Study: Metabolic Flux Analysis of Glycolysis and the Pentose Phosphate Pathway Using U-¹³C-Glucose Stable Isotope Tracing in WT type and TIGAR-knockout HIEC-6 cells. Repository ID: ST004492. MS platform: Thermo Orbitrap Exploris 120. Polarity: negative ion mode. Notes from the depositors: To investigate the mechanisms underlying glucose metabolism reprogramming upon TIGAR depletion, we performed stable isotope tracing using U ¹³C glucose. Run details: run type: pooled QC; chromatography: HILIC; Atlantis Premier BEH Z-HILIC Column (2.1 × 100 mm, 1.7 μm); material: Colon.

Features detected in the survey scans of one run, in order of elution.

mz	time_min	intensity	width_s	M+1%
188.8833	3.60	3.2e4	6	-
114.0561	3.61	3.0e4	8	-
119.9470	3.61	2.4e5	1	-
469.8844	3.61	6.3e4	14	-
92.0345	3.61	3.3e4	21	-
551.8983	3.62	5.5e4	13	-
446.8377	3.62	3.2e4	13	-
114.9341	3.62	2.0e5	11	-
299.0062	3.62	1.5e5	64	12
187.8847	3.63	2.8e5	6	-
89.0244	3.63	2.4e5	2	-
290.8944	3.63	5.5e4	11	-
235.9659	3.63	4.7e4	9	-
234.9680	3.63	3.5e4	16	-
445.8399	3.64	3.1e4	12	-
293.9323	3.64	1.2e5	43	-
159.9450	3.64	2.8e4	12	-
117.9287	3.65	4.3e5	2	-
190.9860	3.66	2.5e5	18	-
364.8346	3.66	4.0e4	14	-
563.8432	3.66	3.4e4	2	-
348.8753	3.66	2.9e4	11	-
168.9894	3.66	4.0e5	11	-
146.9660	3.66	4.0e5	3	-
212.9283	3.66	5.5e4	1	-
130.8685	3.66	3.3e4	7	-
294.8311	3.67	6.3e4	12	-
562.9882	3.67	4.9e4	5	-
132.9705	3.67	3.3e4	13	-
133.0269	3.67	3.4e4	13	-
553.8941	3.67	3.1e4	5	-
134.8973	3.67	5.2e4	5	-
188.8840	3.67	3.5e4	5	-
118.9695	3.68	1.7e5	13	-
236.9798	3.69	4.6e4	12	-
213.9262	3.69	1.8e5	4	-
295.9294	3.69	5.1e4	14	-
117.9287	3.70	4.3e5	3	-
112.9856	3.70	2.0e5	9	-
591.9157	3.71	5.0e4	8	-
533.9240	3.71	3.7e4	4	-
192.9585	3.71	7.2e4	6	-
473.9123	3.71	5.5e4	12	-
391.9093	3.71	3.3e4	6	-
188.8834	3.71	2.8e4	6	-
112.0153	3.71	2.8e4	16	-
118.9695	3.72	1.6e5	1	-
513.9307	3.72	4.5e4	5	44
320.9971	3.72	3.6e4	3	-
416.9513	3.72	2.8e4	5	-
101.0244	3.72	2.8e4	6	-
118.9183	3.72	1.7e5	1	-
497.9566	3.72	1.2e5	31	32
496.9590	3.72	9.2e4	14	-
415.9536	3.72	6.4e4	7	-
132.9464	3.72	3.4e4	5	-
156.9908	3.73	1.6e5	5	-
414.9560	3.73	5.5e4	6	-
333.9507	3.73	3.6e4	4	-
382.0133	3.73	2.9e4	11	-
512.9328	3.73	3.7e4	5	-
578.9621	3.73	3.3e4	8	-
567.8606	3.73	2.7e4	12	-
472.9144	3.74	4.1e4	7	-
262.9552	3.74	2.8e4	8	-
478.9859	3.74	2.8e4	6	-
118.9695	3.74	1.6e5	2	-
162.9399	3.74	2.8e4	4	-
168.9893	3.75	3.9e5	2	-
134.8971	3.75	5.3e4	2	-
568.8585	3.75	3.6e4	5	-
143.9914	3.76	3.0e5	5	-
592.9134	3.76	6.1e4	11	-
317.1395	3.76	3.4e4	43	-
159.9425	3.76	3.4e4	5	-
89.0244	3.76	2.5e5	54	-
166.0543	3.76	3.7e4	18	-
579.9603	3.76	3.2e4	4	-
210.1580	3.76	3.2e4	22	-
332.9529	3.76	2.8e4	6	-
212.9283	3.76	4.4e4	4	-
371.9207	3.76	4.1e4	2	-
112.9856	3.77	1.5e5	4	-
192.9114	3.77	1.5e5	19	-
213.9262	3.77	1.9e5	7	-
387.8812	3.77	5.0e4	11	-
474.9105	3.77	3.3e4	7	-
650.8719	3.77	2.8e4	2	-
235.9668	3.78	4.4e4	12	-
143.9914	3.79	2.8e5	8	-
192.9585	3.79	7.8e4	2	-
269.2122	3.79	3.9e4	31	-
433.8939	3.79	2.8e4	28	-
168.9894	3.80	4.3e5	6	-
134.8969	3.80	6.1e4	2	-
386.8932	3.80	3.0e4	5	-
118.9695	3.80	1.5e5	8	-
146.9660	3.81	3.4e5	7	-
192.9585	3.81	6.7e4	3	-
212.9283	3.81	4.2e4	1	-
235.9661	3.81	3.6e4	5	-
160.8927	3.81	2.7e4	8	-
142.9250	3.81	3.8e4	18	-
239.8713	3.81	2.8e4	9	-
188.8840	3.81	3.5e4	13	-
544.8230	3.81	2.9e4	9	-
732.8664	3.82	2.8e4	4	-
187.8847	3.82	2.7e5	8	-
85.0043	3.82	2.7e5	9	-
209.1547	3.82	1.6e5	4	-
174.8290	3.83	3.7e4	4	-
377.9323	3.83	5.0e4	12	-
234.9828	3.83	3.1e4	2	-
404.8940	3.84	5.7e4	18	-
165.8373	3.84	1.5e5	5	-
650.8706	3.85	2.8e4	2	-
374.9374	3.85	5.2e4	36	-
235.9658	3.85	3.7e4	3	-
114.9341	3.85	2.5e5	11	-
159.9392	3.86	1.6e5	32	-
292.9344	3.86	4.5e4	10	-
309.1705	3.86	3.3e4	8	-
234.9835	3.86	3.0e4	14	-
187.8847	3.86	2.3e5	3	-
213.9262	3.86	1.7e5	3	-
209.1547	3.86	1.5e5	2	-
176.8953	3.86	1.5e5	17	-
674.9168	3.87	3.9e4	21	-
85.0043	3.88	2.5e5	1	-
192.9585	3.88	5.9e4	2	-
194.9135	3.88	3.6e4	3	-
425.8541	3.88	3.0e4	12	-
198.9755	3.88	2.7e4	23	-
212.9284	3.90	5.6e4	6	-
114.9341	3.90	2.5e5	3	-
134.8973	3.90	6.7e4	3	-
647.8421	3.90	3.3e4	20	-
176.8952	3.90	1.4e5	2	-
553.8939	3.90	3.7e4	15	-
563.8434	3.90	3.1e4	2	-
161.0217	3.91	3.3e4	17	-
317.2850	3.91	3.1e4	40	-
174.8287	3.91	3.0e4	4	-
312.9352	3.91	4.1e4	41	-
239.8713	3.91	3.1e4	18	-
242.8728	3.92	3.5e4	24	-
187.8847	3.92	2.2e5	4	-
552.8961	3.92	5.1e4	4	-
151.9181	3.93	2.8e4	18	-
177.9579	3.93	4.9e4	33	-
118.9183	3.94	4.2e5	1	-
178.8442	3.94	7.3e4	41	-
579.9601	3.94	3.5e4	8	-
194.9136	3.95	3.6e4	3	-
112.9856	3.95	1.8e5	10	-
389.8767	3.95	2.9e4	5	-
289.8967	3.96	5.4e4	41	-
645.9895	3.96	2.7e4	8	-
190.9860	3.96	2.4e5	15	-
235.9795	3.96	1.7e5	4	-
732.8669	3.96	2.8e4	6	-
650.8709	3.97	3.0e4	7	-
213.9262	3.97	1.7e5	18	-
568.8682	3.98	4.8e4	4	-
567.8706	3.98	3.9e4	8	-
146.9660	3.99	3.1e5	8	-
114.9493	3.99	1.7e5	62	-
176.8953	3.99	1.5e5	4	-
471.8800	3.99	3.3e4	14	-
168.9893	3.99	4.3e5	7	-
194.9136	3.99	5.1e4	4	-
564.9836	3.99	3.3e4	11	-
210.9313	3.99	2.1e5	24	-
213.9078	3.99	2.9e4	3	-
119.9470	4.00	1.7e5	5	-
96.0203	4.00	3.9e4	11	-
121.0156	4.00	3.2e4	11	-
297.2435	4.00	2.7e4	10	-
212.9271	4.01	6.9e4	14	-
85.0043	4.01	3.6e5	23	-
93.0094	4.01	3.4e4	11	-
376.9335	4.02	3.2e4	7	-
656.9468	4.02	2.9e4	11	-
176.8952	4.02	1.7e5	2	-
346.8784	4.02	6.3e4	28	-
493.9385	4.02	5.6e4	25	-
544.8227	4.02	2.8e4	14	-
554.8923	4.02	2.7e4	6	-
211.9192	4.03	7.9e4	20	-
134.8971	4.03	5.6e4	5	-
229.9299	4.04	1.7e5	42	-
181.9660	4.04	2.8e4	2	-
124.0074	4.04	3.7e5	2	-
574.9439	4.04	4.9e4	4	-
333.7926	4.04	3.1e4	20	-
206.0104	4.04	7.5e4	2	-
377.9853	4.04	4.5e4	14	-
100.9461	4.04	3.4e4	38	-
208.9849	4.05	3.2e4	3	-
233.8671	4.05	7.6e4	26	-
